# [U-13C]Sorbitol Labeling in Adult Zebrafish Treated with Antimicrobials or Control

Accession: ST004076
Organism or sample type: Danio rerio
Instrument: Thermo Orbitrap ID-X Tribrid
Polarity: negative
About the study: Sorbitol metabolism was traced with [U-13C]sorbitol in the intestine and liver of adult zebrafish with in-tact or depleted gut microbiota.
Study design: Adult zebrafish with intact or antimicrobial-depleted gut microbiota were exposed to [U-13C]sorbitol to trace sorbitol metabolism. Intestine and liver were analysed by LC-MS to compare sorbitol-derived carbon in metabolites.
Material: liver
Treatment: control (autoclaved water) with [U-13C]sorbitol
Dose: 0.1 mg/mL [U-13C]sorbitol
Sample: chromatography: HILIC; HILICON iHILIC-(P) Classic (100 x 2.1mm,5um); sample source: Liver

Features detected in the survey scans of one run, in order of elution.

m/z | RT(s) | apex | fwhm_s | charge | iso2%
142.999 | 220 | 4.0e3 | 3 | - | -
306.058 | 220 | 2.8e4 | 9 | - | -
243.062 | 221 | 3.4e4 | 8 | 1 | -
100.023 | 221 | 2.8e4 | 10 | - | -
279.039 | 221 | 8.1e3 | 8 | - | -
186.012 | 221 | 3.4e3 | 9 | - | -
303.083 | 221 | 8.4e3 | 10 | 1 | -
114.936 | 222 | 1.2e4 | 4 | - | -
185.009 | 223 | 9.8e4 | 8 | - | -
68.996 | 223 | 2.9e4 | 52 | - | -
131.071 | 223 | 1.1e4 | 10 | - | -
85.029 | 223 | 1.3e4 | 10 | - | -
99.009 | 224 | 4.0e4 | 5 | - | -
248.004 | 224 | 9.1e3 | 9 | 1 | -
282.010 | 224 | 4.1e3 | 11 | - | -
87.009 | 224 | 4.1e4 | 4 | - | -
114.936 | 224 | 1.1e4 | 5 | - | -
141.019 | 226 | 9.2e3 | 4 | - | -
122.025 | 226 | 3.7e3 | 22 | - | -
173.424 | 226 | 3.1e3 | 13 | - | -
87.009 | 227 | 4.7e4 | 5 | 1 | -
162.982 | 227 | 3.5e4 | 21 | - | -
75.009 | 227 | 5.6e3 | 7 | - | -
127.897 | 227 | 3.7e3 | 18 | - | -
109.041 | 227 | 3.4e3 | 4 | - | -
120.038 | 228 | 2.4e4 | 28 | - | -
118.993 | 228 | 1.2e4 | 61 | - | -
127.001 | 228 | 3.5e3 | 35 | - | -
121.031 | 229 | 4.1e3 | 4 | - | -
147.030 | 230 | 4.1e3 | 12 | - | -
145.014 | 231 | 4.1e3 | 18 | - | -
147.066 | 232 | 2.6e4 | 10 | - | -
133.050 | 232 | 4.4e3 | 17 | - | -
101.025 | 232 | 6.3e4 | 5 | - | -
162.982 | 232 | 3.7e4 | 8 | 1 | -
114.936 | 232 | 1.0e4 | 10 | - | -
117.056 | 232 | 7.1e3 | 8 | - | -
142.998 | 233 | 4.6e3 | 7 | - | -
173.082 | 233 | 2.6e4 | 11 | - | -
119.947 | 233 | 8.9e3 | 28 | - | -
92.025 | 233 | 4.9e3 | 12 | - | -
147.030 | 233 | 4.6e3 | 4 | - | -
76.970 | 233 | 4.5e3 | 7 | - | -
135.066 | 235 | 3.1e3 | 11 | - | -
132.868 | 235 | 7.1e3 | 44 | - | -
173.423 | 235 | 3.1e3 | 16 | - | -
87.045 | 235 | 3.1e3 | 4 | - | -
357.101 | 237 | 7.0e3 | 8 | 1 | -
151.043 | 237 | 5.5e3 | 57 | - | -
195.033 | 238 | 2.3e4 | 8 | 1 | -
190.036 | 238 | 3.5e3 | 7 | - | -
94.981 | 238 | 7.0e4 | 19 | - | -
171.114 | 238 | 7.2e3 | 15 | - | -
253.092 | 238 | 5.2e3 | 10 | - | -
305.012 | 238 | 4.1e3 | 32 | - | -
114.936 | 239 | 9.5e3 | 4 | - | -
208.985 | 239 | 9.3e3 | 59 | - | -
111.009 | 240 | 2.0e4 | 33 | - | -
87.003 | 240 | 3.9e3 | 22 | - | -
210.982 | 240 | 3.1e3 | 31 | - | -
75.009 | 240 | 3.1e3 | 10 | - | -
131.035 | 240 | 8.3e3 | 15 | - | -
87.045 | 240 | 6.0e3 | 13 | - | -
114.936 | 242 | 8.3e3 | 3 | - | -
147.030 | 242 | 3.9e3 | 8 | - | -
99.009 | 243 | 4.9e4 | 18 | - | -
134.866 | 243 | 3.3e3 | 41 | - | -
76.970 | 243 | 9.6e3 | 14 | - | -
71.014 | 244 | 6.4e4 | 5 | - | -
94.981 | 244 | 1.0e5 | 3 | - | -
71.014 | 246 | 6.9e4 | 4 | 1 | -
124.040 | 246 | 3.4e3 | 8 | - | -
166.054 | 247 | 3.6e3 | 24 | - | -
228.993 | 247 | 3.6e4 | 25 | - | -
139.038 | 247 | 1.4e4 | 11 | - | -
99.009 | 248 | 6.0e4 | 8 | - | -
163.061 | 248 | 4.7e3 | 14 | - | -
142.998 | 249 | 5.6e3 | 7 | - | -
253.033 | 249 | 4.9e3 | 9 | - | -
82.041 | 249 | 4.6e3 | 57 | - | -
147.030 | 249 | 4.2e3 | 10 | - | -
114.936 | 250 | 1.1e4 | 7 | - | -
226.012 | 250 | 4.3e3 | 53 | - | -
141.020 | 251 | 1.1e4 | 28 | - | -
142.998 | 252 | 5.1e3 | 7 | - | -
121.031 | 252 | 3.5e3 | 13 | - | -
134.865 | 252 | 3.3e3 | 33 | - | -
99.009 | 252 | 4.4e4 | 4 | - | -
146.969 | 253 | 3.8e3 | 5 | - | -
318.932 | 253 | 3.5e3 | 8 | - | -
202.108 | 253 | 3.3e3 | 14 | - | -
126.905 | 254 | 1.9e4 | 7 | - | -
253.031 | 254 | 1.1e4 | 28 | - | -
221.066 | 254 | 3.7e3 | 10 | - | -
162.982 | 255 | 3.7e4 | 23 | - | -
128.035 | 255 | 1.0e4 | 21 | - | -
114.936 | 255 | 9.9e3 | 14 | - | -
254.007 | 255 | 3.8e3 | 8 | - | -
156.998 | 255 | 3.7e3 | 12 | - | -
224.803 | 255 | 3.2e3 | 5 | - | -
